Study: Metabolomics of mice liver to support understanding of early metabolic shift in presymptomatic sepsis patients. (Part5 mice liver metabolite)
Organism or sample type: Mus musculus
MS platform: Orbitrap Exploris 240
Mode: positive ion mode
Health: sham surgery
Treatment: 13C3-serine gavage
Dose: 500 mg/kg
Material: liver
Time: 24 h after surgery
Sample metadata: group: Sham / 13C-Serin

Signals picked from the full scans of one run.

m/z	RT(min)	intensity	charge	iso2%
133.050	4.61	3.1e5	-	-
150.058	4.61	2.4e5	1	-
217.118	4.61	2.2e5	-	-
444.926	4.61	1.9e5	-	-
360.057	4.61	1.1e5	-	-
426.246	4.61	9.5e4	-	-
118.123	4.61	8.8e4	-	-
90.055	4.62	5.1e5	-	-
219.097	4.62	2.4e5	-	-
130.050	4.62	2.1e5	-	-
241.080	4.62	1.9e5	-	-
258.109	4.62	1.4e5	-	-
126.066	4.62	1.3e5	-	-
402.246	4.62	1.0e5	-	-
201.087	4.62	9.0e4	-	-
222.656	4.63	1.5e5	-	-
278.117	4.65	4.5e5	-	-
232.129	4.65	4.0e5	-	-
214.119	4.65	3.4e5	-	-
215.103	4.65	2.9e5	-	-
287.669	4.65	1.4e5	-	-
259.104	4.65	1.3e5	-	-
288.144	4.65	1.1e5	-	-
304.139	4.65	9.4e4	-	-
261.090	4.65	9.0e4	-	-
247.129	4.66	1.0e6	-	-
338.182	4.66	9.2e5	1	-
257.101	4.66	3.0e5	-	-
96.044	4.66	1.6e5	-	-
86.060	4.66	1.6e5	-	-
442.052	4.66	1.0e5	-	-
196.181	4.67	2.5e5	-	-
383.139	4.67	2.5e5	-	-
210.112	4.67	1.7e5	-	-
373.256	4.67	9.7e4	-	-
147.076	4.67	9.0e4	-	-
204.134	4.68	1.9e5	-	-
136.062	4.68	9.2e4	-	-
250.144	4.69	1.4e5	-	-
303.166	4.70	2.5e5	-	-
